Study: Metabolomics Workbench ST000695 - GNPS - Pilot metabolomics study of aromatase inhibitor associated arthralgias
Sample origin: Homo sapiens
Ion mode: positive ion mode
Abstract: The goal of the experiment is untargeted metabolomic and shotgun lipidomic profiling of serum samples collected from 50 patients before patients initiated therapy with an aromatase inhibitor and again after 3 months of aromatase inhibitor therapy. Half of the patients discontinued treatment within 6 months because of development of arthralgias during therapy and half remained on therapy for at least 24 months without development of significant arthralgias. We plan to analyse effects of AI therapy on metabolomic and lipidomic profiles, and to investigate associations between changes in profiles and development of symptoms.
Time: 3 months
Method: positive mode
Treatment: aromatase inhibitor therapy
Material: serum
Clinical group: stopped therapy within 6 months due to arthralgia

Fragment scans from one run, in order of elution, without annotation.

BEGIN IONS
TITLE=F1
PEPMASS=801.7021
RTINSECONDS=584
162.130 5
184.072 74
219.173 13
501.388 10
502.393 18
527.403 25
528.413 40
577.514 42
578.518 100
783.673 6
END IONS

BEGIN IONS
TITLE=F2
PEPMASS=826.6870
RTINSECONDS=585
525.394 4
527.404 19
529.419 3
603.528 44
826.680 100
END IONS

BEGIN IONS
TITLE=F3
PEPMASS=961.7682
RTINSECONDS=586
602.519 3
649.494 3
649.512 7
650.522 9
650.540 4
767.570 4
926.800 3
944.719 5
944.754 3
961.775 100
END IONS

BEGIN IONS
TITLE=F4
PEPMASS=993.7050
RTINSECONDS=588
116.968 6
195.035 100
337.267 5
647.499 36
648.503 73
674.521 7
695.499 7
696.500 7
976.738 17
END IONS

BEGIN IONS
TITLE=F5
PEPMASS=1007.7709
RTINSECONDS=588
59.063 2
184.070 3
195.035 5
812.611 3
813.614 6
813.641 2
813.676 11
947.692 6
954.569 2
1007.779 100
END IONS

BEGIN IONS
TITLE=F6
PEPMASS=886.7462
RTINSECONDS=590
575.499 100
577.514 25
869.714 21
886.742 91
END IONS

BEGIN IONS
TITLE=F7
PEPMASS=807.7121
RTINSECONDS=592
59.063 10
184.075 10
493.417 5
521.455 5
534.434 1
547.468 3
575.490 4
624.500 3
748.474 2
807.712 100
END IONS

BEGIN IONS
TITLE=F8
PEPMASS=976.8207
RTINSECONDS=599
100.114 7
184.077 1
598.496 1
609.461 2
696.468 1
782.564 21
901.727 2
959.752 2
976.822 100
END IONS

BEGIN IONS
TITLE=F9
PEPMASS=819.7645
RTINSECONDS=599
519.438 28
520.442 47
521.454 60
522.457 100
546.457 35
547.469 31
548.473 60
574.488 62
576.503 28
602.519 52
END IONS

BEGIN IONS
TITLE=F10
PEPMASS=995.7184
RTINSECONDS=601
116.969 5
195.036 100
647.503 8
648.501 9
649.519 37
650.517 83
696.507 5
960.739 8
978.755 9
992.555 5
END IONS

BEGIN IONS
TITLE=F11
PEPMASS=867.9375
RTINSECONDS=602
565.513 7
569.467 9
573.492 7
577.521 12
579.527 49
580.537 100
599.494 11
809.573 9
849.692 41
850.694 9
END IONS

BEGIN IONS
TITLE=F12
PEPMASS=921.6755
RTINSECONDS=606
575.502 65
576.505 100
600.504 22
601.516 20
602.520 35
622.488 20
623.500 17
624.504 33
648.503 25
904.743 50
END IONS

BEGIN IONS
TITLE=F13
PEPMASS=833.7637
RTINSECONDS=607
535.467 57
536.470 100
548.470 26
560.471 35
561.485 33
562.487 70
573.484 32
574.487 73
575.500 29
576.502 64
END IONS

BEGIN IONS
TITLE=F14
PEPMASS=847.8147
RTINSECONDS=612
547.468 60
548.471 78
549.482 82
550.485 100
573.483 60
574.486 87
575.498 62
576.501 86
601.515 49
602.517 82
END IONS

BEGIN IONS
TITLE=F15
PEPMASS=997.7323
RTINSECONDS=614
116.968 6
143.118 5
195.036 100
649.518 7
650.525 11
651.526 13
652.538 32
937.732 16
980.747 7
980.789 5
END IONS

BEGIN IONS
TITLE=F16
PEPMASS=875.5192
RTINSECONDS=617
575.493 47
576.503 84
577.507 100
578.512 54
600.502 40
601.507 68
602.511 49
603.521 22
857.742 25
858.748 31
END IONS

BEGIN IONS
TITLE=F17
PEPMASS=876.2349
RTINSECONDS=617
575.494 37
576.500 72
577.508 100
578.512 81
600.504 26
601.508 62
602.511 60
603.523 19
604.523 18
858.746 51
END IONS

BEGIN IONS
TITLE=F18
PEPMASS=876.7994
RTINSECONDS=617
575.491 26
576.499 58
577.505 100
578.510 95
579.514 57
601.506 42
602.512 61
603.514 58
604.525 21
859.750 65
END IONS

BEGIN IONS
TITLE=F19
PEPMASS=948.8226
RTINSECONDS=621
311.236 5
339.289 5
601.516 26
603.531 100
627.532 6
647.498 4
649.517 48
651.530 10
931.769 24
END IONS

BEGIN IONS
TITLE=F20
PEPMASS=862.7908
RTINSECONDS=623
562.490 61
563.494 100
564.505 78
565.508 83
576.506 32
577.508 34
588.506 28
589.508 38
602.518 56
603.523 66
END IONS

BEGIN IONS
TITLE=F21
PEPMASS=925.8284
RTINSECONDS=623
576.505 19
577.518 42
578.521 66
604.537 26
625.517 45
626.521 89
628.536 27
651.534 35
652.537 84
908.775 100
END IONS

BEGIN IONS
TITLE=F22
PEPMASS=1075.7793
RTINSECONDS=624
195.036 97
880.741 5
881.738 24
1075.783 100
END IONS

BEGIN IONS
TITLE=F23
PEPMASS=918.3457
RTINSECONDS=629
612.884 17
613.889 100
614.896 17
918.346 78
END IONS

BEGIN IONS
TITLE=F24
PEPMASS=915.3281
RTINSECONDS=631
609.864 3
610.871 35
611.876 38
612.882 22
613.887 8
915.327 100
END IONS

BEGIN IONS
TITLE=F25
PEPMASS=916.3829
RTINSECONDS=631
610.867 9
611.876 100
612.882 90
613.887 32
END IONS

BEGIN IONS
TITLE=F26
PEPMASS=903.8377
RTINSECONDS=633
600.503 6
601.509 22
602.517 57
603.522 99
604.528 100
605.536 56
606.542 44
629.538 7
630.541 7
886.780 36
END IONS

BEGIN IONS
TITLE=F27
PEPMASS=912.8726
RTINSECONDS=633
264.268 12
591.531 100
613.515 29
614.620 14
615.534 16
625.514 28
630.612 15
632.632 16
894.859 96
895.768 30
END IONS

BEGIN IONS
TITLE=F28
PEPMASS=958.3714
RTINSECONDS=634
59.063 7
100.115 1
576.492 1
577.509 1
601.521 1
604.524 1
653.554 2
941.802 1
955.258 1
958.369 100
END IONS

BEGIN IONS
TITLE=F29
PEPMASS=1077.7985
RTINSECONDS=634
116.969 4
195.036 89
1077.796 100
END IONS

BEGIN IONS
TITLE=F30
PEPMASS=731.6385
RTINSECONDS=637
59.064 21
184.074 12
385.376 2
731.640 100
END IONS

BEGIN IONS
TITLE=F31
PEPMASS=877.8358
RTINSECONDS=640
575.501 7
576.505 15
577.515 80
578.518 100
579.531 6
580.534 11
603.531 62
604.534 85
860.773 13
874.980 6
END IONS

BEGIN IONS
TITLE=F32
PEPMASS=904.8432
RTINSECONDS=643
601.516 6
602.519 23
603.528 50
604.536 89
605.540 100
606.551 18
607.555 21
631.556 5
887.790 12
END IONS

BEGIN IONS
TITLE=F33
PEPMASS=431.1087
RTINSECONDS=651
116.968 13
195.036 63
237.083 100
431.110 10
END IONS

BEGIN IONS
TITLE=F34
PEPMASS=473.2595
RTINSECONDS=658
59.064 7
116.968 16
134.978 4
195.036 75
237.083 100
279.094 19
END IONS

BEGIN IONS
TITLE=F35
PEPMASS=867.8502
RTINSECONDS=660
579.532 49
580.536 100
END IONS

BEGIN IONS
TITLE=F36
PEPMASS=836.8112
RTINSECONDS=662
184.073 6
537.521 68
551.502 7
563.536 100
565.550 6
577.513 19
819.774 18
END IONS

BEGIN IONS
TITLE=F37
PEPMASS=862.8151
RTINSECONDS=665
561.523 5
563.536 76
565.550 25
575.496 7
577.512 17
589.551 71
591.570 10
603.528 6
845.788 15
862.807 100
END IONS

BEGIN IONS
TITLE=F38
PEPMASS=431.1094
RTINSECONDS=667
116.969 14
195.036 63
237.083 100
431.110 10
END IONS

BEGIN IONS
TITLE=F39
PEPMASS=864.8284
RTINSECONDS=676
563.537 24
565.554 83
577.518 21
579.523 6
591.567 100
605.551 7
806.564 19
847.780 5
847.817 10
864.822 95
END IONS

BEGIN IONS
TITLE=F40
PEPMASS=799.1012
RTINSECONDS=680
217.018 55
393.038 6
411.045 100
587.061 7
605.071 33
799.097 13
END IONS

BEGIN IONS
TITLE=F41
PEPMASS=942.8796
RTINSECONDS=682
369.348 12
643.600 36
645.615 100
647.635 12
669.604 8
669.631 8
857.757 10
925.824 7
925.857 30
942.875 96
END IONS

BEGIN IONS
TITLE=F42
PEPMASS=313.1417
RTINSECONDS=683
59.066 6
91.056 77
149.024 100
193.126 4
205.087 13
226.984 8
239.071 6
296.198 5
END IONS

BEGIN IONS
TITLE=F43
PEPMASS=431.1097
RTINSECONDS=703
116.968 13
195.036 60
237.083 100
431.109 9
END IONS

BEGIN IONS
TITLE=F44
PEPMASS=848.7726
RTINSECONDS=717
549.484 25
551.500 14
575.498 38
577.517 15
603.530 6
790.592 2
848.765 100
END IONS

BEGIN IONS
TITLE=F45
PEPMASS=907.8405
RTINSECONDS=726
59.063 5
605.538 7
605.568 2
606.556 17
607.544 1
607.566 7
608.562 7
907.831 100
END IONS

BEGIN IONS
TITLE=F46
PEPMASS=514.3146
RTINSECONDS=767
83.087 2
100.112 14
119.087 5
129.054 1
195.037 1
415.207 15
497.338 2
497.462 4
514.317 100
END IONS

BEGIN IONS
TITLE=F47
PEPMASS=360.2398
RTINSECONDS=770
105.034 20
145.050 7
163.075 100
217.016 11
324.215 11
325.113 6
342.227 6
343.107 6
343.156 29
360.237 20
END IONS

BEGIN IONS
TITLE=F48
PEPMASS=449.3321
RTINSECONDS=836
59.063 72
116.974 4
195.035 38
197.042 5
232.994 4
238.999 6
254.969 13
255.094 6
255.122 4
449.336 100
END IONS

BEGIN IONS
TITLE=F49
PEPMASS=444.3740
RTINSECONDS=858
59.064 37
185.119 7
250.179 25
315.182 14
384.217 12
409.363 6
427.299 38
427.327 8
427.383 17
444.378 100
END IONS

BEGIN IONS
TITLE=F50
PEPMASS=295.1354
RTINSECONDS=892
116.968 41
134.979 5
195.036 85
237.083 100
295.137 5
END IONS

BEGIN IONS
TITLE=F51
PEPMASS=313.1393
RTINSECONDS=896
59.064 14
91.055 92
105.027 9
149.025 100
205.086 33
226.990 14
269.033 7
295.201 11
296.195 22
313.142 47
END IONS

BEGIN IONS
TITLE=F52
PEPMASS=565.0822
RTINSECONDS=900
195.036 23
310.995 5
329.007 12
371.053 100
565.082 11
END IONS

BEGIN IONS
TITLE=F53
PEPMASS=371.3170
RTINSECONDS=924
59.063 17
116.968 49
134.979 5
195.036 100
232.985 5
268.948 12
310.997 20
329.008 24
353.045 6
END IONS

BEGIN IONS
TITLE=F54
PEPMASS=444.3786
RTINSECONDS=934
59.064 37
165.093 3
185.119 10
250.173 19
315.182 17
384.199 2
427.280 7
427.304 27
427.375 18
444.379 100
END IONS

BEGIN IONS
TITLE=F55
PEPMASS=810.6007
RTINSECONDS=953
184.074 12
537.482 6
551.489 2
751.540 1
810.595 100
END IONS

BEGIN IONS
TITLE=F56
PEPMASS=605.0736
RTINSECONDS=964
217.017 96
411.045 100
605.073 11
END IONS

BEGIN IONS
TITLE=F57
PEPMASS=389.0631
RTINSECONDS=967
116.968 26
195.036 100
371.053 20
389.064 9
END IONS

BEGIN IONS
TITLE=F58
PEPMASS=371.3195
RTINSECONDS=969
59.063 16
116.968 48
184.856 9
195.035 100
268.948 13
310.998 17
329.004 29
353.042 7
354.374 9
371.318 8
END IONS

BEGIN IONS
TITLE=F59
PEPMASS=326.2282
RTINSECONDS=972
59.051 8
93.070 9
117.091 8
175.132 8
199.027 8
251.201 50
308.212 10
309.225 100
309.243 24
309.281 10
END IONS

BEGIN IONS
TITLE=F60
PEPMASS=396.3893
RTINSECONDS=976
59.063 85
71.086 6
101.061 26
113.134 6
149.023 100
249.075 19
261.145 13
351.241 6
379.211 46
379.251 24
END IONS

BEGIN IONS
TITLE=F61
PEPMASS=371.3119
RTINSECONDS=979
59.063 16
116.968 46
184.856 5
195.035 100
268.950 10
295.003 5
310.996 13
329.007 23
353.046 6
354.369 5
END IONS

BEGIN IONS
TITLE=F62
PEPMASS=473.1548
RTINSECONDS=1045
59.063 64
116.968 16
134.979 5
195.036 95
237.083 100
279.096 19
473.156 19
END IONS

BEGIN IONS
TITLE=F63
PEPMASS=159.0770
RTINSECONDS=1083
70.067 27
80.974 13
98.981 100
113.071 9
159.076 28
END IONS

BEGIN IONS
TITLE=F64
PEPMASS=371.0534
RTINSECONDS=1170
59.064 29
116.969 28
195.036 64
232.979 15
250.990 16
268.258 49
311.002 22
329.013 31
353.035 14
371.057 100
END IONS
